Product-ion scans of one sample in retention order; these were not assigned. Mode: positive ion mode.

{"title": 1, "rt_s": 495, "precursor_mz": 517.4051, "mass": [125.099, 139.081, 173.138, 180.106, 215.216, 218.089, 241.130, 255.155, 277.190, 282.146, 334.161, 344.151, 364.271, 431.270, 448.094, 481.338, 487.393, 498.333, 499.358, 501.342, 515.391, 517.404], "ab": [8, 7, 11, 9, 6, 6, 9, 6, 7, 6, 6, 6, 6, 6, 6, 7, 15, 6, 15, 7, 54, 100]}

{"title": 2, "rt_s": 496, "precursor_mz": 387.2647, "mass": [123.124, 131.089, 133.107, 135.050, 145.105, 147.122, 159.123, 161.101, 194.042, 201.167, 205.213, 215.187, 226.171, 227.145, 230.107, 236.071, 309.266, 317.659, 353.260, 369.259, 385.242, 387.268], "ab": [16, 11, 23, 9, 16, 24, 9, 9, 9, 13, 9, 14, 9, 14, 10, 9, 14, 9, 11, 11, 10, 100]}

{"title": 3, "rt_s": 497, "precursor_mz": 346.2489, "mass": [112.079, 123.048, 123.122, 135.088, 145.072, 146.075, 147.120, 149.061, 154.081, 154.133, 163.080, 175.083, 176.081, 177.097, 179.125, 183.089, 191.080, 199.131, 213.099, 248.082, 274.120, 346.251], "ab": [12, 100, 12, 15, 17, 12, 23, 19, 14, 18, 31, 24, 13, 12, 12, 13, 16, 12, 20, 12, 12, 59]}

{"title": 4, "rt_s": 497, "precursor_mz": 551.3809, "mass": [124.080, 134.102, 136.118, 137.120, 180.109, 181.110, 259.190, 260.193, 299.188, 300.190, 301.202, 305.200, 426.291, 427.295], "ab": [9, 5, 72, 4, 100, 19, 47, 10, 3, 4, 6, 6, 13, 5]}

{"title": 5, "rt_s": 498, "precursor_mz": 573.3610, "mass": [146.062, 148.078, 150.095, 162.117, 168.107, 180.106, 202.091, 203.096, 269.170, 281.174, 282.141, 283.193, 293.195, 313.165, 315.181, 316.185, 327.179, 328.182, 364.688, 563.289, 564.292, 573.365], "ab": [21, 13, 6, 12, 20, 12, 100, 7, 8, 14, 6, 6, 9, 10, 64, 11, 34, 9, 6, 9, 8, 22]}

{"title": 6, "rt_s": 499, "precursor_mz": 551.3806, "mass": [124.080, 126.096, 134.100, 136.117, 137.121, 180.108, 181.111, 259.190, 260.193, 301.202, 305.198, 426.291, 427.293], "ab": [6, 3, 3, 67, 7, 100, 18, 40, 9, 9, 4, 14, 4]}

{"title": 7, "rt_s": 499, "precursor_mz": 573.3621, "mass": [108.088, 133.099, 146.061, 148.077, 155.077, 162.120, 163.119, 168.107, 202.090, 203.096, 281.168, 282.145, 283.183, 293.194, 315.067, 315.179, 316.184, 327.179, 328.187, 563.289, 571.350, 573.364], "ab": [10, 9, 22, 28, 10, 17, 7, 26, 98, 26, 13, 8, 14, 13, 7, 100, 36, 55, 18, 18, 9, 49]}

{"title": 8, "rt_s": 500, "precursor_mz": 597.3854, "mass": [126.098, 166.092, 168.111, 180.109, 181.112, 199.069, 286.155, 302.169, 303.179, 304.184, 305.195, 313.167, 345.194, 346.211, 390.681, 450.221, 453.273, 464.238, 470.280, 471.287, 595.365, 597.380], "ab": [4, 4, 4, 100, 17, 4, 4, 6, 4, 5, 7, 4, 17, 5, 6, 4, 4, 4, 11, 5, 10, 4]}

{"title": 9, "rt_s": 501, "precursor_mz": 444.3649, "mass": [91.059, 109.105, 121.105, 124.117, 125.124, 133.110, 142.128, 143.129, 144.137, 147.118, 149.101, 151.079, 159.123, 168.109, 180.108, 191.119, 201.171, 238.151, 239.159, 270.213, 427.338, 444.363], "ab": [4, 4, 6, 32, 6, 5, 83, 8, 4, 7, 7, 4, 4, 4, 12, 7, 5, 11, 23, 4, 4, 100]}

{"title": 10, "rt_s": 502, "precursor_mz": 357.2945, "mass": [105.074, 107.090, 109.105, 119.090, 121.106, 133.106, 135.122, 145.106, 147.122, 149.138, 159.122, 161.138, 163.154, 175.154, 187.155, 195.145, 201.170, 215.188, 221.161, 247.178, 261.194, 357.293], "ab": [36, 40, 35, 51, 40, 58, 58, 29, 66, 43, 31, 56, 30, 40, 34, 25, 29, 72, 30, 47, 27, 100]}

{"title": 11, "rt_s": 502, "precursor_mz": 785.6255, "mass": [195.144, 215.187, 221.162, 243.219, 247.178, 321.269, 339.282, 340.285, 357.296, 358.297, 359.299, 375.304], "ab": [4, 5, 3, 3, 3, 4, 12, 3, 100, 43, 5, 5]}

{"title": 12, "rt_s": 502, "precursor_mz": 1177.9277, "mass": [339.281, 357.296, 358.297, 359.299, 375.304, 376.307, 393.316, 767.610, 785.625, 786.627], "ab": [9, 100, 44, 5, 28, 7, 3, 3, 22, 9]}

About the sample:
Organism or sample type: Homo sapiens
Acquired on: maXis
Study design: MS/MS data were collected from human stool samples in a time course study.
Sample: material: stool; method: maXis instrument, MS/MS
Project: Human Stool Study from Human Stool
